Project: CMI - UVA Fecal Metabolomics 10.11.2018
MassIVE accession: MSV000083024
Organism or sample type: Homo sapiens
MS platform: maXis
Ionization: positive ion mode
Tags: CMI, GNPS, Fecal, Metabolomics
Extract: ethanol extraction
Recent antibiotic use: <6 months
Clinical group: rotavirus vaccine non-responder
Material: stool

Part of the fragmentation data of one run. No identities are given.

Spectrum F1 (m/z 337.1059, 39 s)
(337.1063 100)
(126.0522 8)
(282.1506 5)
(233.0830 5)
(247.0441 5)
(116.0715 4)
(129.0036 4)
(200.1469 4)
(243.0476 4)
(335.0130 4)
(281.1435 4)
(318.0394 4)
(84.0455 3)
(205.9784 3)

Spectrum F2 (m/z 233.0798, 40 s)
(233.0806 100)
(162.9645 24)
(223.0542 18)
(114.0378 18)
(165.0069 17)
(174.9980 16)
(176.9783 15)
(187.1101 14)
(143.9991 14)
(119.0019 13)
(144.9587 13)
(116.9621 12)
(112.1140 12)
(180.0546 12)

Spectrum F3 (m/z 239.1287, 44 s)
(163.0748 100)
(105.0329 49)
(126.0531 25)
(117.0924 19)
(181.0143 14)
(114.9957 12)
(84.0789 12)
(171.0484 12)
(100.1098 12)
(81.0317 11)
(197.0998 11)
(144.1017 11)
(83.0459 10)
(201.0426 10)

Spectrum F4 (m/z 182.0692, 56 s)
(182.0704 100)
(141.9593 80)
(159.9697 60)
(113.9624 49)
(97.9686 47)
(84.9585 26)
(150.0583 18)
(90.9495 18)
(152.0054 13)
(95.9747 11)
(118.9436 11)
(165.0545 11)
(140.0448 9)
(172.9805 9)

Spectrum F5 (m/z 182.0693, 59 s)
(141.9590 100)
(113.9625 66)
(97.9684 62)
(182.0656 56)
(159.9719 46)
(84.9582 41)
(131.9727 28)
(177.9797 22)
(118.9420 18)
(142.9623 17)
(111.9653 15)
(165.0408 12)
(93.0710 12)
(128.9847 11)

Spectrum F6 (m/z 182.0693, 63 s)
(159.9708 100)
(97.9689 85)
(182.0690 72)
(113.9642 71)
(141.9586 65)
(131.9758 46)
(84.9589 32)
(126.0304 25)
(165.0462 23)
(81.0694 18)
(139.9668 17)
(143.0015 16)
(91.0536 11)
(123.0486 10)

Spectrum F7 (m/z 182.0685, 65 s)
(141.9593 100)
(182.0691 94)
(159.9702 59)
(97.9672 44)
(113.9642 42)
(131.9753 17)
(148.9793 17)
(167.0450 11)
(163.0329 9)
(140.0465 9)
(163.0137 9)
(88.9362 9)
(95.0488 9)
(100.9334 9)

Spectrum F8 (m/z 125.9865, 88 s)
(84.9603 100)
(85.0668 13)
(84.0499 12)
(109.0238 10)
(110.0331 8)
(108.0424 7)
(106.9421 7)
(102.9698 6)
(97.0667 6)
(84.0791 5)
(109.9962 5)
(92.0275 5)
(113.0197 5)
(88.0242 5)

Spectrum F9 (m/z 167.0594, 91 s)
(167.0576 100)
(84.9605 60)
(120.0811 42)
(125.9846 35)
(148.9750 32)
(130.9693 20)
(110.0342 19)
(88.9508 14)
(107.9655 12)
(120.0423 11)
(135.0248 10)
(142.0433 9)
(105.9611 9)
(102.9719 8)

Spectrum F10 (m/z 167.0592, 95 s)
(167.0582 100)
(84.9603 64)
(120.0791 56)
(110.0343 27)
(151.0795 15)
(124.0857 13)
(132.0472 13)
(124.9940 10)
(139.9876 10)
(148.9771 10)
(131.0492 9)
(136.0141 9)
(135.9594 9)
(96.0803 9)

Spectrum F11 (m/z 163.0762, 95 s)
(163.0775 100)
(84.9595 79)
(105.0338 41)
(127.0762 14)
(136.9529 9)
(106.0663 7)
(81.0677 7)
(146.9387 7)
(129.0994 7)
(81.0021 7)
(85.9622 6)
(117.9596 6)
(103.0570 5)
(123.9460 5)

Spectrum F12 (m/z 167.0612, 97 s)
(84.9599 100)
(120.0824 94)
(130.9648 59)
(110.0336 32)
(149.0419 17)
(151.0799 14)
(128.0282 14)
(92.0120 12)
(105.0204 12)
(125.9881 12)
(102.9697 11)
(149.0106 11)
(120.9784 11)
(138.9900 11)

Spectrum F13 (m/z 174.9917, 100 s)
(84.9601 100)
(163.0291 26)
(115.0800 25)
(110.9768 24)
(108.0347 21)
(106.0431 20)
(142.0393 18)
(141.0925 18)
(160.1053 18)
(163.0704 17)
(136.0064 16)
(101.9964 16)
(129.9680 15)
(86.9531 15)

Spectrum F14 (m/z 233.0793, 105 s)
(233.0805 100)
(84.9591 17)
(144.9593 12)
(143.9989 9)
(190.9620 9)
(162.9704 8)
(208.9720 8)
(193.0058 8)
(125.9863 6)
(211.0162 6)
(174.9916 6)
(128.9862 6)
(116.9653 5)
(85.0253 5)

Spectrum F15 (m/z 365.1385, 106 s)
(365.1349 100)
(341.1078 11)
(320.9737 10)
(172.0096 10)
(105.0358 10)
(350.1963 9)
(264.1064 9)
(285.0662 9)
(189.1225 9)
(316.9965 9)
(149.0189 9)
(224.9383 9)
(138.0543 8)
(218.8664 8)

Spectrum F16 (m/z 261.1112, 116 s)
(261.1129 100)
(214.1472 51)
(242.1391 32)
(87.0320 27)
(161.0779 18)
(215.1541 18)
(232.1462 17)
(242.0997 16)
(138.0242 16)
(169.0884 16)
(107.0879 15)
(84.9632 14)
(83.9310 14)
(115.0057 14)

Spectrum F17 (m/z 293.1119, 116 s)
(293.1130 100)
(285.0700 26)
(203.1101 25)
(179.0025 23)
(215.0248 21)
(85.0360 19)
(249.0682 19)
(233.0804 18)
(204.9794 17)
(119.0832 17)
(141.9885 16)
(192.1033 16)
(250.9582 16)
(168.0179 15)

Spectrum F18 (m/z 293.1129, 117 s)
(293.1112 100)
(233.0869 22)
(111.1495 19)
(132.0634 18)
(202.0702 17)
(85.0293 16)
(154.0330 15)
(260.9484 15)
(113.9859 15)
(127.0758 14)
(191.0205 14)
(266.0498 13)
(151.0323 13)
(110.9755 12)

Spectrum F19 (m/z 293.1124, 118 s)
(293.1114 100)
(197.0156 25)
(239.9213 25)
(145.0636 21)
(109.1044 21)
(286.0767 21)
(133.0153 20)
(193.0074 20)
(249.0196 19)
(182.9617 18)
(248.0668 18)
(206.9915 18)
(209.1342 17)
(233.0369 17)

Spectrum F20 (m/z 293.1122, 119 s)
(167.0293 100)
(147.0827 58)
(197.0090 57)
(170.0693 49)
(226.0791 48)
(224.0919 45)
(84.9593 44)
(169.0355 42)
(253.9556 42)
(86.0967 40)
(233.0836 40)
(234.0858 40)
(233.0357 39)
(247.1341 38)

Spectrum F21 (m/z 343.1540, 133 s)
(163.0756 100)
(105.0339 78)
(164.0808 21)
(307.0779 15)
(233.0865 13)
(86.0931 13)
(182.0854 12)
(115.0416 11)
(237.0892 11)
(195.0299 11)
(120.0815 11)
(130.0528 11)
(171.1108 11)
(197.0191 11)

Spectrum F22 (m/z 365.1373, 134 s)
(365.1341 100)
(329.1674 11)
(159.0931 8)
(171.0312 8)
(179.0240 8)
(227.0961 8)
(267.0802 8)
(144.0831 7)
(194.9193 7)
(345.1958 7)
(197.0124 7)
(101.0925 7)
(131.0025 7)
(184.9427 7)

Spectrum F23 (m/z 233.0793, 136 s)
(233.0813 100)
(84.9600 28)
(144.9594 21)
(190.9659 15)
(162.9712 12)
(193.0024 9)
(131.9774 9)
(205.0356 9)
(123.0792 8)
(116.9868 7)
(160.9485 7)
(144.0310 7)
(189.0465 7)
(178.0560 6)

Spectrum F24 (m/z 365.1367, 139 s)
(365.1326 100)
(179.0591 16)
(329.1665 12)
(157.0861 10)
(339.2240 10)
(217.0780 9)
(198.8644 9)
(343.0989 9)
(247.0539 8)
(148.0127 8)
(245.0748 8)
(165.1285 8)
(91.8867 7)
(140.9966 7)

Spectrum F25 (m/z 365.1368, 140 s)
(365.1337 100)
(219.0846 11)
(97.0263 8)
(332.0326 8)
(248.9677 8)
(166.0441 8)
(178.0774 8)
(144.9734 7)
(233.0823 7)
(224.9872 7)
(105.0347 7)
(151.9766 6)
(300.0243 6)
(346.1562 6)

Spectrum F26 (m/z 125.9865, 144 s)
(84.9593 100)
(79.0533 18)
(101.0276 16)
(79.0154 13)
(84.0434 11)
(85.0665 10)
(118.9927 9)
(102.9510 9)
(110.0360 8)
(120.9812 8)
(102.9680 8)
(109.0526 7)
(107.0602 7)
(92.0837 6)

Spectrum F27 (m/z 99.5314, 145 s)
(87.0050 100)
(82.9977 81)
(78.0001 63)

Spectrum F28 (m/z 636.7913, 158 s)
(204.0877 100)
(138.0568 75)
(126.0544 48)
(186.0781 42)
(144.0661 35)
(168.0657 34)
(213.1244 28)
(84.0428 13)
(96.0436 12)
(169.1365 12)
(139.0578 11)
(129.0667 9)
(205.0899 7)
(589.3029 7)

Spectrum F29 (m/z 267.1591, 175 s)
(267.1572 100)
(249.1178 38)
(99.0441 37)
(182.0503 27)
(141.0943 26)
(115.0538 25)
(109.0659 23)
(171.1179 23)
(123.0806 22)
(206.0917 20)
(145.1014 17)
(231.1413 17)
(79.0538 17)
(106.0732 16)

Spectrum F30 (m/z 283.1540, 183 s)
(283.1533 100)
(109.0644 12)
(162.0999 12)
(107.0845 9)
(86.0952 8)
(189.1307 8)
(183.1032 8)
(269.1334 8)
(105.0670 7)
(136.0802 7)
(99.0451 7)
(81.0699 7)
(281.2281 6)
(264.1578 6)

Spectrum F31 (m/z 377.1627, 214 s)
(258.1020 100)
(160.9913 12)
(197.0121 11)
(179.0022 11)
(197.0833 10)
(215.0217 6)
(206.0889 5)
(259.1036 5)
(105.0327 4)
(295.0846 4)
(209.0671 2)
(277.0750 2)
(191.0595 2)
(260.0965 2)

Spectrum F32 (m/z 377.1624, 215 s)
(258.1027 100)
(179.0022 17)
(197.0138 14)
(160.9911 12)
(206.0914 11)
(215.0243 9)
(105.0342 8)
(197.0826 7)
(259.1071 7)
(277.0774 4)
(313.0920 4)
(260.0936 3)
(295.0840 3)
(149.0596 3)

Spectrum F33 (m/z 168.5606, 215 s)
(105.0326 100)
(166.0583 38)
(157.0502 20)
(112.9905 19)
(165.0408 14)
(95.0539 9)
(106.0369 9)
(109.0689 8)
(100.9693 8)
(115.9557 8)
(147.9847 7)
(131.0014 7)
(151.0278 7)
(77.0308 6)

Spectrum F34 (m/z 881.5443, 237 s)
(355.2643 100)
(373.2754 59)
(356.2676 25)
(357.2781 13)
(374.2779 12)
(391.2840 12)
(213.1645 8)
(337.2545 8)
(381.3141 6)
(399.3257 6)
(382.3189 5)
(245.1537 5)
(199.1473 5)
(159.1191 5)

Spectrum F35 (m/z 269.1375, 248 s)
(269.1371 100)
(109.1038 15)
(119.0906 13)
(153.0544 12)
(217.0039 11)
(158.0724 10)
(123.0816 10)
(261.1988 10)
(136.1115 9)
(255.1614 9)
(160.1200 8)
(237.1879 8)
(244.1461 8)
(203.0965 8)

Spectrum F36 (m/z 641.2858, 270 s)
(641.2902 100)
(227.1310 71)
(227.0597 38)
(245.0715 32)
(171.1013 26)
(369.2243 21)
(263.0829 20)
(193.1186 19)
(639.4218 17)
(209.1213 17)
(135.1146 17)
(319.1055 15)
(281.0955 15)
(453.1904 14)

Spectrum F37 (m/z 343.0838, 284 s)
(105.0338 100)
(149.0609 57)
(283.0283 25)
(285.0291 10)
(106.0376 9)
(150.0649 8)
(267.0186 7)
(77.0391 7)
(163.0751 7)
(81.0330 6)
(265.0154 5)
(284.0314 5)
(150.9853 4)
(212.9847 4)

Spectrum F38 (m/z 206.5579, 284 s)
(105.0333 100)
(77.0382 20)
(197.0149 18)
(160.9912 16)
(179.0032 12)
(106.0372 7)
(204.0520 6)
(117.0017 6)
(81.0324 5)
(120.9937 3)
(78.0427 3)
(195.0491 3)
(104.9446 3)
(153.9940 3)

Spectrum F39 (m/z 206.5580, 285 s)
(105.0335 100)
(197.0115 17)
(178.9983 10)
(160.9938 7)
(106.0371 7)
(184.0070 6)
(201.0072 4)
(169.1082 4)
(150.1275 4)
(195.0471 4)
(176.9976 3)
(100.9920 3)
(81.0347 3)
(164.9641 3)

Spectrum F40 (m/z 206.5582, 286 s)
(105.0334 100)
(197.0134 38)
(179.0036 15)
(106.0339 11)
(132.9726 9)
(160.9911 7)
(95.0514 6)
(186.0702 6)
(171.0358 6)
(196.9698 6)
(161.0631 5)
(77.0349 5)
(99.1182 5)
(108.9721 4)

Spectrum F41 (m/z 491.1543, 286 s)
(334.0982 100)
(149.0612 31)
(105.0337 24)
(85.0282 12)
(335.1028 11)
(197.0129 10)
(160.9930 8)
(179.0039 7)
(150.0630 6)
(105.0710 5)
(215.0247 5)
(165.0951 4)
(161.9960 4)
(336.0923 4)

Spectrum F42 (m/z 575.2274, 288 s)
(337.1078 100)
(261.1094 31)
(338.1107 14)
(262.1152 12)
(97.1011 8)
(279.2140 8)
(125.0947 7)
(195.0786 7)
(215.0224 6)
(572.3644 6)
(136.9210 6)
(338.1804 6)
(227.1245 6)
(573.3627 6)

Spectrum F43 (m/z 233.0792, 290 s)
(233.0815 100)
(123.0800 16)
(171.1136 13)
(186.9586 13)
(117.9603 13)
(156.1086 11)
(131.0391 10)
(95.0868 10)
(79.0529 9)
(227.0521 9)
(128.0387 9)
(83.0847 8)
(134.0157 8)
(217.0460 8)

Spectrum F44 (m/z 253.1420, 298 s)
(253.1438 100)
(206.0351 16)
(185.0365 15)
(81.0683 13)
(99.0774 13)
(163.0783 12)
(125.0989 12)
(241.1267 11)
(235.1865 11)
(105.0312 10)
(139.0789 10)
(155.0690 10)
(146.9994 10)
(166.1166 9)

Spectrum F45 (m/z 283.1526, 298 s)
(283.1525 100)
(105.0343 13)
(264.2067 11)
(155.1119 9)
(273.1510 9)
(272.1421 8)
(249.1990 8)
(111.0806 7)
(183.1759 7)
(111.0126 7)
(204.9475 6)
(132.9957 6)
(227.0646 6)
(181.9692 6)

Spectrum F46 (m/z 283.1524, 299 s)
(283.1498 100)
(197.0082 21)
(112.9915 17)
(111.0859 16)
(249.2040 15)
(177.1013 15)
(81.0702 14)
(277.2218 14)
(109.1002 13)
(164.1169 12)
(85.0615 12)
(243.1336 12)
(205.1918 11)
(216.0227 11)

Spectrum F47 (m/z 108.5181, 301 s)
(87.0037 100)
(96.0107 49)
(98.0134 18)
(97.0279 14)
(106.0397 14)
(86.0070 7)

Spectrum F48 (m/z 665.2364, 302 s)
(351.1218 100)
(337.1075 70)
(352.1259 21)
(338.1090 12)
(177.1133 9)
(89.0583 8)
(133.0868 6)
(353.1145 5)
(265.1713 4)
(80.0538 4)
(663.3658 4)
(131.0716 4)
(81.0682 3)
(339.1176 3)

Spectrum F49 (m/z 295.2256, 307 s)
(295.2241 100)
(237.2197 19)
(153.1286 17)
(139.1084 12)
(181.1646 12)
(143.1063 11)
(111.0789 11)
(123.1169 11)
(277.2128 10)
(293.2192 9)
(219.2212 9)
(173.0268 9)
(199.1649 8)
(115.0738 8)

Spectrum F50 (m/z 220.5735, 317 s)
(105.0342 100)
(215.0206 24)
(160.9911 18)
(197.0151 17)
(179.0020 11)
(218.0736 6)
(152.9849 6)
(77.0392 5)
(90.9446 5)
(95.0483 4)
(162.0040 4)
(153.9931 4)
(150.9803 4)
(130.0771 4)

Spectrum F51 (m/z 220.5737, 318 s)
(105.0337 100)
(197.0140 32)
(209.0648 18)
(215.0251 14)
(106.0350 12)
(179.0032 12)
(179.1064 9)
(130.9819 8)
(108.9743 8)
(167.1063 8)
(136.9702 7)
(152.9894 7)
(203.0083 7)
(117.0044 7)

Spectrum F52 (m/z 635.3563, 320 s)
(365.1374 100)
(366.1398 21)
(293.2126 10)
(337.1116 4)
(454.3558 4)
(367.1419 4)
(121.0999 4)
(327.1868 2)
(633.3860 2)

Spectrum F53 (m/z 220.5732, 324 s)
(105.0325 100)
(179.0011 40)
(215.0228 34)
(197.0143 25)
(106.0381 16)
(77.0355 15)
(160.9932 14)
(218.0642 11)
(200.9928 6)
(127.0088 5)
(182.9784 5)
(121.1071 5)
(94.0254 5)
(166.9949 5)

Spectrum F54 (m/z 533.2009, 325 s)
(362.1296 100)
(105.0339 62)
(163.0757 35)
(301.1086 17)
(160.9924 16)
(197.0132 15)
(503.1396 14)
(179.0015 11)
(363.1306 9)
(215.0224 8)
(521.1497 5)
(106.0375 5)
(504.1358 5)
(399.1138 4)

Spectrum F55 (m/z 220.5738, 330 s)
(105.0337 100)
(160.9903 13)
(163.0746 12)
(179.0028 11)
(77.0381 10)
(215.0253 10)
(81.0331 10)
(106.0389 9)
(197.0114 8)
(190.0071 4)
(212.9837 4)
(105.1340 4)
(209.0689 3)
(174.9898 3)

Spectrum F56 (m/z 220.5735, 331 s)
(105.0331 100)
(197.0126 26)
(163.0753 21)
(160.9926 14)
(77.0375 12)
(179.0024 9)
(215.0263 8)
(106.0384 6)
(164.0798 4)
(216.0269 4)
(155.9902 4)
(165.9935 4)
(96.0207 3)
(77.0199 3)

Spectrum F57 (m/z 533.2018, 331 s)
(362.1299 100)
(105.0340 36)
(163.0754 25)
(301.1103 18)
(503.1419 13)
(179.0013 11)
(215.0257 9)
(160.9935 8)
(363.1288 7)
(399.1151 7)
(133.0883 6)
(521.1470 4)
(89.0603 4)
(106.0364 4)

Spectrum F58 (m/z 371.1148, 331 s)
(105.0334 100)
(163.0760 50)
(77.0402 9)
(95.0493 4)
(164.0786 3)
(150.9827 3)
(131.8910 3)
(341.0362 3)
(106.0340 3)
(311.0573 3)
(295.0360 3)
(313.0565 3)
(293.0310 3)
(95.0152 3)

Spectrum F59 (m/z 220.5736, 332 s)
(105.0336 100)
(215.0230 26)
(163.0759 25)
(106.0363 23)
(179.0053 18)
(197.0135 14)
(160.9906 14)
(77.0377 7)
(95.0508 6)
(182.9698 6)
(212.9865 5)
(180.0091 5)
(95.0868 4)
(161.9967 4)

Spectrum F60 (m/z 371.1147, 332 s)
(105.0331 100)
(163.0742 33)
(179.1068 12)
(106.0371 12)
(149.0590 11)
(369.1968 10)
(313.0646 9)
(214.1021 8)
(135.0836 8)
(293.0320 7)
(83.0867 6)
(289.2150 6)
(311.0350 6)
(212.0649 6)

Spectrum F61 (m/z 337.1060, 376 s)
(337.1092 100)
(183.0788 5)
(189.0460 4)
(135.1183 4)
(149.1344 3)
(319.2495 3)
(301.2923 3)
(251.0804 3)
(207.0542 3)
(293.2198 3)
(233.0738 2)
(277.1545 2)
(165.0939 2)
(319.2982 2)

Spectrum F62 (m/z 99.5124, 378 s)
(97.0086 100)
(98.0079 57)
(96.0103 13)
(97.0271 13)
(88.0041 12)
(92.9980 11)
(89.0031 10)
(94.9417 10)

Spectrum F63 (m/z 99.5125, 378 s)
(98.0095 100)
(88.0032 59)
(97.0086 52)
(78.9991 49)
(77.9348 23)

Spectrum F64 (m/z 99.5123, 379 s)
(88.0036 100)
(97.0092 98)
(78.9996 23)
(88.0550 19)
(96.0137 18)
(97.0307 14)
(89.0012 13)

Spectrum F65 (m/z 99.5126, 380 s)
(97.0091 100)
(88.0038 76)
(98.0110 23)
(96.0138 20)
(87.0043 18)
(85.0228 16)
(79.0014 14)
(88.0324 11)
(89.0017 10)
(79.9954 8)
(95.9554 7)
(94.9262 4)

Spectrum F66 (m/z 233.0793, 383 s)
(233.0791 100)
(201.0619 11)
(139.9887 8)
(212.1421 7)
(175.0317 7)
(79.0439 7)
(151.9327 7)
(221.0036 7)
(155.1086 6)
(211.1332 6)
(105.0314 5)
(194.8611 5)
(136.9669 4)
(167.0169 4)

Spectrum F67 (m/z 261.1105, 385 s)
(261.1122 100)
(123.1169 11)
(179.1814 10)
(239.8635 8)
(83.0849 8)
(117.9680 8)
(184.0313 8)
(162.9808 7)
(207.0501 6)
(254.8929 6)
(153.9918 6)
(100.9774 6)
(259.1736 6)
(85.8888 5)

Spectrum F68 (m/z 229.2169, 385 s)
(229.2148 100)
(89.0593 32)
(116.9717 23)
(105.0329 23)
(85.1007 20)
(117.0905 20)
(101.0642 20)
(149.1338 20)
(163.9680 19)
(152.0625 18)
(191.1687 18)
(103.0753 17)
(163.1343 17)
(102.0637 13)

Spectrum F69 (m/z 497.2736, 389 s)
(497.2747 100)
(303.1839 26)
(283.1763 15)
(284.1732 15)
(89.0570 13)
(480.4091 12)
(337.0837 11)
(317.1926 10)
(385.0780 10)
(311.2077 10)
(133.0727 10)
(249.8402 10)
(321.1880 10)
(273.1360 9)

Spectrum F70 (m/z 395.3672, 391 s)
(395.3709 100)
(79.0548 42)
(89.0589 38)
(81.0688 34)
(133.0899 34)
(145.1028 33)
(195.1265 33)
(105.0718 32)
(227.1782 32)
(189.1615 26)
(107.0857 24)
(247.2478 24)
(85.1010 23)
(156.0921 22)

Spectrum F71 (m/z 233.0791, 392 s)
(233.0813 100)
(209.0686 14)
(192.1135 11)
(151.9461 11)
(133.9328 10)
(120.9499 9)
(120.9674 9)
(224.1480 9)
(97.9939 8)
(107.0804 8)
(210.9652 8)
(200.0567 7)
(161.0123 7)
(185.8658 7)

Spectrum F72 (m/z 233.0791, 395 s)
(233.0807 100)
(190.0020 69)
(169.9739 38)
(187.9990 37)
(95.0863 36)
(157.9985 29)
(139.9676 17)
(174.9699 17)
(115.9602 16)
(181.8806 16)
(116.0181 16)
(131.9706 15)
(133.9807 15)
(98.0296 14)

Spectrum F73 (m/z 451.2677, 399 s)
(451.2698 100)
(89.0597 13)
(449.3358 11)
(138.9867 9)
(133.0855 9)
(205.0511 9)
(300.9772 7)
(272.9575 7)
(275.8232 7)
(95.0850 6)
(279.1665 6)
(131.9810 6)
(239.1515 6)
(307.2025 6)

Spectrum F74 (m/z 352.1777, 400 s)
(329.1608 100)
(131.0006 97)
(309.1371 67)
(311.1510 66)
(149.1028 61)
(201.0212 56)
(172.9868 48)
(313.1562 48)
(208.0961 46)
(199.0267 44)
(132.8969 44)
(191.1121 41)
(190.0164 37)
(314.1711 37)

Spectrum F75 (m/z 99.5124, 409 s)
(97.0102 100)
(88.0040 50)
(98.0079 30)
(89.0019 23)
(78.9991 15)
(87.0059 12)
(83.9973 9)
(76.1096 8)
(79.9968 8)
(85.9907 8)
(96.0108 7)
(92.0032 6)
(92.9451 2)

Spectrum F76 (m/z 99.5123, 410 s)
(97.0097 100)
(88.0042 35)
(89.0017 15)
(98.0056 9)
(93.9997 4)
(93.0006 3)
(76.0211 3)
(80.9388 3)

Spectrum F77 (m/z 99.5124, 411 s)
(97.0101 100)
(88.0034 66)
(98.0071 14)
(96.9866 6)
(89.0016 6)
(78.9991 5)

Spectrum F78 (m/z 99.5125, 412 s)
(97.0100 100)
(88.0042 27)
(78.9984 11)
(89.0032 10)
(83.9967 8)
(98.0011 6)
(84.9481 4)

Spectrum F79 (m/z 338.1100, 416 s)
(338.1090 100)
(185.0091 21)
(199.0336 18)
(249.1550 12)
(256.2876 12)
(307.1890 12)
(179.0021 12)
(194.2234 12)
(283.0930 12)
(291.1459 12)
(230.8650 11)
(165.0892 11)
(189.0025 11)
(289.0050 11)

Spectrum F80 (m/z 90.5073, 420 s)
(88.0072 100)
(78.5216 88)
(83.9969 56)

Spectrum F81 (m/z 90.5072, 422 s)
(88.0047 100)
(88.0230 86)
(78.5056 33)
(84.9449 31)

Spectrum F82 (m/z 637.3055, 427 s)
(637.3096 100)
(581.2442 57)
(582.2532 24)
(337.0261 21)
(525.1764 17)
(147.1185 17)
(393.0839 12)
(635.4020 6)
(338.0212 6)
(635.4725 6)
(163.0168 6)
(325.1991 5)
(210.0888 5)
(177.1140 5)

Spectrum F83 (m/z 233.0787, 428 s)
(233.0782 100)
(77.0081 12)
(210.9754 11)
(159.9945 10)
(226.8991 10)
(133.0443 9)
(139.9860 9)
(193.9423 9)
(203.8904 9)
(144.9724 8)
(145.0224 8)
(211.0246 8)
(98.9877 7)
(102.9506 6)

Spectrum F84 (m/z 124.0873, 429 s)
(124.0851 100)
(115.9646 48)
(83.9376 13)
(84.9600 10)
(83.0514 9)
(96.0525 7)

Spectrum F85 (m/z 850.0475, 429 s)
(807.9969 100)
(675.9891 43)
(809.0214 22)
(243.9414 15)
(469.9635 15)
(563.9622 13)
(246.9220 13)
(658.8800 12)
(847.6082 12)
(86.0798 12)
(266.9347 12)
(451.9732 12)
(250.9111 11)
(188.1481 11)

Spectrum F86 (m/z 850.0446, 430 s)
(808.0027 100)
(809.0032 18)
(204.1342 9)
(340.9182 8)
(281.0775 8)
(433.2151 8)
(583.9752 8)
(261.1118 7)
(632.1084 7)
(175.9877 7)
(260.0603 7)
(698.2577 7)
(699.2416 7)
(444.3281 7)

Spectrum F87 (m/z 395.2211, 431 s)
(367.1975 100)
(349.1920 74)
(313.1625 54)
(185.0191 42)
(368.2071 39)
(116.9741 31)
(176.9883 29)
(189.0074 29)
(156.9811 26)
(331.1781 24)
(177.0085 23)
(130.9999 23)
(167.0116 23)
(369.2002 23)

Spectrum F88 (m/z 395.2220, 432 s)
(367.2018 100)
(349.1938 55)
(174.9907 42)
(331.1865 35)
(369.1960 34)
(143.0038 21)
(116.9727 16)
(140.9819 16)
(173.0110 15)
(184.9847 15)
(171.9964 15)
(203.0172 15)
(131.0021 14)
(313.1934 14)

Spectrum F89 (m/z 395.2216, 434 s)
(367.1991 100)
(349.1894 56)
(331.1817 43)
(174.9893 27)
(189.0054 23)
(369.1938 21)
(333.1756 18)
(313.1692 17)
(350.1926 14)
(184.9863 14)
(351.1846 13)
(209.0833 12)
(116.9728 12)
(140.9935 12)

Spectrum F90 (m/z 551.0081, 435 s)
(536.9986 100)
(549.3560 59)
(355.0636 57)
(223.0536 52)
(117.9608 51)
(480.9807 51)
(299.0646 48)
(371.0982 46)
(115.9664 44)
(373.0761 44)
(471.9926 43)
(313.0633 41)
(482.0081 40)
(537.9914 36)

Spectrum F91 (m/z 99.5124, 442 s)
(97.0096 100)
(88.0041 26)
(98.0092 10)
(89.0016 7)
(84.9459 3)
(83.9970 2)
